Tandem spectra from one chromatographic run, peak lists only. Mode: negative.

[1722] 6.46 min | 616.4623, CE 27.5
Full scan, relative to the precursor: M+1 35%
Product m/z|intensity
91.975|13.92
107.968|3.85
126.120|3.70
130.969|3.96
282.145|4.34
313.177|4.64
313.210|4.22
350.205|2.87
350.238|100.00
350.278|3.26
352.293|4.53
515.207|4.21
559.199|5.09
616.464|27.93

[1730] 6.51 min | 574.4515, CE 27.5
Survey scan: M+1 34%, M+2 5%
Product m/z|intensity
63.831|5.20
91.974|0.55
574.452|100.00

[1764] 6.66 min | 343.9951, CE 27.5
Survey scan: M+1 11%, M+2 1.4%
Product m/z|intensity
85.945|11.63
91.977|39.87
103.922|13.22
158.963|15.16
163.973|9.74
227.984|17.77
245.995|15.80
256.016|33.50
273.168|10.94
300.005|100.00
343.996|43.43

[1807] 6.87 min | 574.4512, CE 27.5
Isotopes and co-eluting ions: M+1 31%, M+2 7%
Product m/z|intensity
91.972|5.56
91.978|10.60
122.862|3.07
252.865|3.58
303.925|2.85
326.986|2.98
421.812|3.24
574.452|100.00

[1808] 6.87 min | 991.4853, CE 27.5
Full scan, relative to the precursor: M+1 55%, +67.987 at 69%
Product m/z|intensity
75.033|8.64
91.972|18.05
91.978|22.24
112.987|100.00
156.885|8.80
201.940|9.30
248.962|19.37

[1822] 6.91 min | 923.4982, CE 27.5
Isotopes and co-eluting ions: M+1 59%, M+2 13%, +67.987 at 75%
Product m/z|intensity
91.975|24.13
112.987|100.00
180.974|8.53
189.103|4.84
248.958|5.33
349.904|4.64
355.790|4.72
680.025|6.26

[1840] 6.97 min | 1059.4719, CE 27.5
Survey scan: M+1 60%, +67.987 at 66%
Product m/z|intensity
91.974|40.01
112.987|100.00
157.916|17.11
291.695|15.28
330.655|15.26
389.046|14.70
393.700|17.66
810.948|16.91
846.995|15.12

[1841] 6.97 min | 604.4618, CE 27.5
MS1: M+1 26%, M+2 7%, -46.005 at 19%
Product m/z|intensity
53.053|4.59
91.972|13.28
91.978|9.52
122.156|5.82
180.077|5.56
261.193|5.52
269.925|6.14
604.463|100.00

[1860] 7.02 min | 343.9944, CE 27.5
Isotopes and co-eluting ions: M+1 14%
Product m/z|intensity
91.971|20.50
91.976|56.84
96.009|13.87
97.079|13.89
103.922|28.25
256.016|46.78
300.005|100.00
343.995|63.04

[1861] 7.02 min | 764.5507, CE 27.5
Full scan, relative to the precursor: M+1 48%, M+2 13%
Product m/z|intensity
84.949|0.90
84.954|5.15
91.974|1.78
238.020|0.50
277.217|1.07
279.233|3.99
303.233|1.82
521.969|0.51
764.551|100.00

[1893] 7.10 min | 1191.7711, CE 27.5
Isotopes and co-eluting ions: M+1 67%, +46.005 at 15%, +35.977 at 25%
Product m/z|intensity
91.975|100.00
205.160|35.57
221.155|57.81
277.181|57.18
511.904|25.63
533.274|29.44
545.766|27.56
607.401|38.77
688.430|25.29
751.440|40.14
969.609|34.91

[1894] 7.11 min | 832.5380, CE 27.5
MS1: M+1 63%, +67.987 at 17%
Product m/z|intensity
81.955|16.30
89.121|15.81
91.975|74.90
163.894|14.73
278.218|18.14
498.055|17.72
593.822|17.31
764.550|100.00

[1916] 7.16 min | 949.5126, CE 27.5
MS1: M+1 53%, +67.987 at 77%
Product m/z|intensity
87.900|4.39
91.974|9.84
112.987|100.00
177.812|5.15
363.086|6.07
363.787|4.90
668.709|5.92
690.514|5.32
811.778|5.43

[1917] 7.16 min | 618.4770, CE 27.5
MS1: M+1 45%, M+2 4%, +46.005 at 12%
Product m/z|intensity
91.974|11.53
359.173|3.55
364.252|9.66
393.374|3.54
434.162|3.45
597.017|4.02
618.478|100.00

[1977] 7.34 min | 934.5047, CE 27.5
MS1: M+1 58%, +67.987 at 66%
Product m/z|intensity
91.977|59.62
106.125|15.16
112.987|100.00
381.281|15.65
637.083|17.54
658.078|16.00
739.510|23.66

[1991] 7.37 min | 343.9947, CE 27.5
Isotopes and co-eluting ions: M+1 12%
Product m/z|intensity
63.052|14.04
91.976|64.11
103.921|22.60
205.869|18.10
256.016|43.43
294.268|18.85
300.006|100.00
343.995|57.32

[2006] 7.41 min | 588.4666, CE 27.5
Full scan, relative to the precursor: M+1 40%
Product m/z|intensity
91.971|0.88
91.978|1.54
170.871|1.02
301.735|0.51
588.467|100.00

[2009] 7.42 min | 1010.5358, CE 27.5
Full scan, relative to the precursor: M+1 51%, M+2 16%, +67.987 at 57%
Product m/z|intensity
91.973|8.64
91.979|8.45
112.987|100.00
127.004|5.22
180.975|5.27
620.138|5.21
923.123|5.21

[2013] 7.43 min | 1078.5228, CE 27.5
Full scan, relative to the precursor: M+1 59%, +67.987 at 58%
Product m/z|intensity
91.977|30.91
112.987|100.00
145.933|6.92
190.215|5.65

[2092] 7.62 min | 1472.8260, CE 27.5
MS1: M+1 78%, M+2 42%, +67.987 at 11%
Product m/z|intensity
236.219|37.01
306.085|100.00
400.774|41.89
403.108|42.55
462.045|40.82
795.595|48.49
1472.836|62.79

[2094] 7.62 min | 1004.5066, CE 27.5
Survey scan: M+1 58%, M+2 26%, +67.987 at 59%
Product m/z|intensity
91.972|13.01
91.977|13.84
112.987|100.00
427.856|6.03
656.510|7.87
830.165|8.26

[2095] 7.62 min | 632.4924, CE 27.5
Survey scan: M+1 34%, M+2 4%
Product m/z|intensity
52.443|3.92
54.587|3.92
91.972|11.89
91.978|17.19
632.494|100.00

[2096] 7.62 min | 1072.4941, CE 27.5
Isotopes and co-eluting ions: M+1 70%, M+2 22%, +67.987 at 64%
Product m/z|intensity
91.975|40.14
112.987|100.00
141.079|9.84
180.975|17.85
476.318|10.21
504.740|10.28

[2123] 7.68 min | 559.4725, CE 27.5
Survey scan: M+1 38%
Product m/z|intensity
91.974|14.47
99.887|6.28
182.928|6.12
195.208|5.92
329.027|6.60
333.911|5.67
468.695|5.98
485.365|5.40
497.472|8.94
541.464|23.75
559.472|100.00

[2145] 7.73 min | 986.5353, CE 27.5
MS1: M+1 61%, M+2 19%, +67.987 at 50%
Product m/z|intensity
91.973|16.05
91.979|5.77
112.987|100.00
447.440|3.17
684.855|2.98
807.539|2.93

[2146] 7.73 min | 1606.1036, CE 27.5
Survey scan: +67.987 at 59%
Product m/z|intensity
120.625|4.58
124.188|4.59
137.019|5.69
198.180|7.38
253.219|16.75
279.233|100.00
280.238|17.32
303.233|53.81
349.036|8.38
411.265|9.63
519.656|8.57
791.545|13.32
979.142|11.48
1337.644|11.68

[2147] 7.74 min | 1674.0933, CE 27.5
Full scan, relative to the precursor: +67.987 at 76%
Product m/z|intensity
120.345|43.60
120.732|40.04
125.286|43.16
127.168|43.31
161.970|48.22
214.790|59.57
279.233|73.19
321.512|86.57
579.902|100.00
930.909|96.53

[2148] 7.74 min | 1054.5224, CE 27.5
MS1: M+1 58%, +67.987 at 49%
Product m/z|intensity
86.930|4.24
91.974|16.82
112.987|100.00
331.115|6.13
375.699|5.63
706.021|5.59
867.760|6.40

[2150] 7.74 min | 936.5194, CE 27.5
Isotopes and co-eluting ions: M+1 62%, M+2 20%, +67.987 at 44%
Product m/z|intensity
68.984|5.73
91.973|46.34
91.979|13.32
112.987|100.00
116.862|6.12
195.849|7.01
332.044|7.20
424.681|7.48
645.892|8.33
667.415|7.97

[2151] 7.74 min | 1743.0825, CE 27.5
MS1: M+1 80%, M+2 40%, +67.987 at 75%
Product m/z|intensity
164.204|47.49
205.647|64.45
506.077|69.19
559.694|81.30
1134.568|100.00

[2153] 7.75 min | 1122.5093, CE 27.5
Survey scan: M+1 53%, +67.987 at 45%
Product m/z|intensity
91.975|50.15
112.987|100.00
118.991|7.54
180.974|9.52
367.287|8.09
495.888|8.39
763.909|9.20
788.368|9.23
980.528|9.41

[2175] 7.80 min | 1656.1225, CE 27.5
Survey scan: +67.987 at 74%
Product m/z|intensity
145.782|12.19
160.897|12.90
214.126|16.82
215.928|13.60
221.112|14.66
260.948|16.21
279.234|65.19
303.235|100.00
304.238|23.72
402.953|18.46
497.443|18.59
985.346|23.96
1018.030|23.89
1295.225|29.32

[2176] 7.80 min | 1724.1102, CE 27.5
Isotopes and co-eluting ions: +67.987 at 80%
Product m/z|intensity
126.381|58.69
157.060|77.39
187.763|95.85
189.950|90.92
191.785|78.08
192.124|96.97
237.526|89.45
303.233|98.39
317.404|100.00

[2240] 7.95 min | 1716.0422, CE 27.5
Product m/z|intensity
124.357|17.46
160.841|24.61
244.093|27.42
261.522|32.86
265.358|28.66
359.026|33.64
415.214|33.40
791.778|39.26
857.523|100.00
894.075|47.78
985.590|42.65

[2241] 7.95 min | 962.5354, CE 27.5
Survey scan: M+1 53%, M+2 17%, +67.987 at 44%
Product m/z|intensity
91.975|28.71
112.987|100.00
168.945|2.89
225.936|3.29
279.232|6.34
354.923|3.32
421.268|2.94
579.948|3.65
685.488|3.39
696.557|3.18
754.329|3.30
777.707|3.45

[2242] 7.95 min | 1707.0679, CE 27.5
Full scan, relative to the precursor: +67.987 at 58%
Product m/z|intensity
182.193|13.70
241.013|37.96
255.234|24.95
303.234|76.42
321.059|14.95
378.633|16.09
391.225|19.91
418.794|15.59
460.996|18.40
857.513|100.00
858.523|76.07
1109.429|17.96
1311.198|24.74
1325.949|20.10

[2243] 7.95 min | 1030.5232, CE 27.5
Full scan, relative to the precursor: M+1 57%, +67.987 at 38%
Product m/z|intensity
79.885|5.29
91.977|22.58
111.078|5.34
112.987|100.00
388.922|5.93
466.071|5.91
575.924|6.63

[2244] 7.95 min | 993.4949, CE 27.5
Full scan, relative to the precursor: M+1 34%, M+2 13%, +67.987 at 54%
Product m/z|intensity
70.997|10.61
91.975|100.00
190.181|10.21
196.166|10.49
241.014|21.69
255.234|19.51
255.752|12.70
303.234|42.82
376.110|12.04
391.226|19.19
413.433|11.85
553.281|15.77
709.793|13.53
857.518|77.00

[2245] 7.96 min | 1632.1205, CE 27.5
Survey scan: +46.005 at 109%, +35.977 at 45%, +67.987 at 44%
Product m/z|intensity
170.441|13.55
208.907|17.91
217.958|13.49
261.742|15.21
267.922|15.61
279.233|100.00
303.233|47.73
389.313|17.49
424.875|16.16
428.584|18.63
465.805|16.20
496.413|17.18
618.237|21.75
1003.975|22.00

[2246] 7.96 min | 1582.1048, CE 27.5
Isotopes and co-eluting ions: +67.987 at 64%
Product m/z|intensity
121.234|10.45
138.132|9.04
183.055|12.41
188.480|11.34
253.220|14.26
279.233|100.00
318.247|13.88
322.908|13.55
334.295|13.06
740.529|21.23
766.543|21.59
951.422|19.36

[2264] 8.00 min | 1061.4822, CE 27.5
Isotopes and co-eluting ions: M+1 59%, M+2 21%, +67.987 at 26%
Product m/z|intensity
91.977|100.00
133.887|22.28
139.820|27.66
348.883|20.42
522.420|20.29
857.519|44.31

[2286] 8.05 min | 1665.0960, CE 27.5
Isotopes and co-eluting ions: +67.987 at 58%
Product m/z|intensity
158.973|16.09
197.419|15.19
232.692|16.38
241.013|54.83
281.248|51.76
282.252|28.71
303.233|45.75
364.640|19.73
486.126|19.18
523.945|20.15
578.799|24.89
799.507|23.83
883.536|100.00
884.543|74.12

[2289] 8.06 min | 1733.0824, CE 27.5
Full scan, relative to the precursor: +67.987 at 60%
Product m/z|intensity
175.694|15.36
180.926|14.21
188.157|15.25
241.013|21.30
244.958|17.96
281.249|32.20
303.235|42.70
352.425|20.41
391.214|23.05
484.493|22.85
605.701|22.96
616.740|23.34
800.390|24.54
883.533|100.00

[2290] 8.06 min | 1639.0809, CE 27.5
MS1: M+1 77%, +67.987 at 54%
Product m/z|intensity
115.963|19.62
119.119|19.71
136.198|20.14
159.504|29.76
186.310|25.29
833.534|48.95
857.514|100.00
1098.652|38.99
1123.196|41.36
1136.015|48.49
1319.102|40.23
1565.890|44.60

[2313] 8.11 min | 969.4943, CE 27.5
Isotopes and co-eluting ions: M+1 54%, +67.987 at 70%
Product m/z|intensity
91.973|58.11
91.979|21.61
124.937|9.64
222.109|11.71
241.014|20.91
255.234|31.08
279.233|32.93
417.035|8.86
553.279|15.17
576.071|10.49
587.075|10.60
833.521|100.00

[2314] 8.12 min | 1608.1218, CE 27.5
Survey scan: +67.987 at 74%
Product m/z|intensity
115.376|6.90
165.628|8.17
220.000|10.00
260.107|9.78
279.234|100.00
301.184|9.45
362.712|11.33
531.367|13.21
577.809|13.44
766.527|16.31

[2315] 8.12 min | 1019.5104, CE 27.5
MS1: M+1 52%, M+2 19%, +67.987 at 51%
Product m/z|intensity
91.972|46.88
91.978|72.95
99.005|21.56
241.013|36.35
281.248|65.04
303.231|41.97
654.009|26.78
779.337|28.88
883.529|100.00
898.472|28.59

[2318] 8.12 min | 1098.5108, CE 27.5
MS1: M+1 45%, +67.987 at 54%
Product m/z|intensity
91.974|40.53
112.987|100.00
180.974|14.56
379.985|10.86
403.451|10.65
445.246|11.87
456.996|13.31
513.955|10.24

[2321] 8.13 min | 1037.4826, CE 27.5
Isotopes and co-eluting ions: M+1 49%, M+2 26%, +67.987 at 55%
Product m/z|intensity
91.977|75.10
127.083|16.53
145.095|15.31
241.014|24.40
279.235|23.07
323.084|16.97
734.838|18.76
833.519|100.00
895.073|17.79

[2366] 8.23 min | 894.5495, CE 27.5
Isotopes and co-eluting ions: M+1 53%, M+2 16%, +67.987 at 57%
Product m/z|intensity
89.020|5.09
91.976|45.04
112.987|100.00
238.272|5.69
799.875|7.21

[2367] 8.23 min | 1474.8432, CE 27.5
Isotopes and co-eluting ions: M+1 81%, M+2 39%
Product m/z|intensity
105.886|10.75
113.026|15.52
144.843|10.41
154.052|17.20
158.047|20.53
218.068|20.70
262.093|16.17
306.083|100.00
429.801|12.45
1167.749|21.20
1474.849|91.26

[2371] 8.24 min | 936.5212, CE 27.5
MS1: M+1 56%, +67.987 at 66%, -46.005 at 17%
Product m/z|intensity
74.109|4.33
91.975|11.33
112.987|100.00
119.914|4.80
217.021|4.88
250.244|6.11
359.183|5.88
371.110|5.39
455.896|5.55
515.774|6.30
726.783|5.71
914.935|6.09

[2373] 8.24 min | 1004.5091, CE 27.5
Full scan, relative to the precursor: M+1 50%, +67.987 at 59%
Product m/z|intensity
91.972|16.74
91.978|22.88
112.987|100.00
233.925|8.37
303.128|7.33
408.749|9.99
539.317|7.85

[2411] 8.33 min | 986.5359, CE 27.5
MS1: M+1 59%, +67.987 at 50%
Product m/z|intensity
91.974|15.15
102.855|3.12
112.987|100.00
199.107|3.80
240.110|3.02
267.831|3.23
430.401|3.89

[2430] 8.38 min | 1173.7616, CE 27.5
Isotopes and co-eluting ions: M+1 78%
Product m/z|intensity
91.973|31.18
171.834|11.17
257.155|17.37
300.210|9.56
307.343|10.33
455.713|10.07
769.500|10.74
1173.761|100.00

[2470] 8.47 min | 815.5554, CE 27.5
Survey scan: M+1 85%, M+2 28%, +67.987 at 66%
Product m/z|intensity
91.974|16.86
91.980|3.45
112.987|100.00
267.233|9.15
268.237|4.50
279.233|24.08
280.236|18.33
286.984|2.16
320.695|2.59
388.390|2.30
564.221|2.30
687.545|7.40
755.545|2.64

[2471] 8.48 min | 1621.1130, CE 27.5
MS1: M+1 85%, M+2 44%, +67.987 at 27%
Product m/z|intensity
112.987|55.66
112.993|11.49
151.992|7.75
166.491|6.16
183.775|7.77
202.818|7.77
204.807|7.31
418.045|9.80
447.980|9.05
516.034|9.94
614.563|11.18
687.547|100.00
714.925|10.18
1501.582|12.50

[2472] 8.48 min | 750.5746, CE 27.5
Product m/z|intensity
78.959|5.40
91.975|3.31
168.044|13.39
169.048|1.96
170.049|2.99
224.070|2.23
227.202|87.50
255.233|100.00
303.232|1.27
452.279|4.45
480.312|2.22
688.543|3.58
689.553|4.29
690.558|36.06

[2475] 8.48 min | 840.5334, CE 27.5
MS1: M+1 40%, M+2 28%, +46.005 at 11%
Product m/z|intensity
91.976|64.16
117.902|13.72
168.044|16.85
202.126|17.18
255.233|100.00
283.243|53.17
327.234|84.67
420.778|17.86
600.506|21.47
665.512|22.58

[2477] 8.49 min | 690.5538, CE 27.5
Product m/z|intensity
70.912|3.09
78.960|4.73
91.976|10.60
168.044|15.30
169.048|6.12
170.048|4.55
227.202|68.21
255.234|100.00
255.254|3.14
382.361|4.01
467.921|3.57
480.303|3.80
597.838|3.52
690.555|17.09

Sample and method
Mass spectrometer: Thermo Q Exactive Orbitrap
Run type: pooled QC
This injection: chromatography: Reversed phase; Thermo Acclaim C30 (150 x 2.1mm,3um); material: Blood (plasma)
Study: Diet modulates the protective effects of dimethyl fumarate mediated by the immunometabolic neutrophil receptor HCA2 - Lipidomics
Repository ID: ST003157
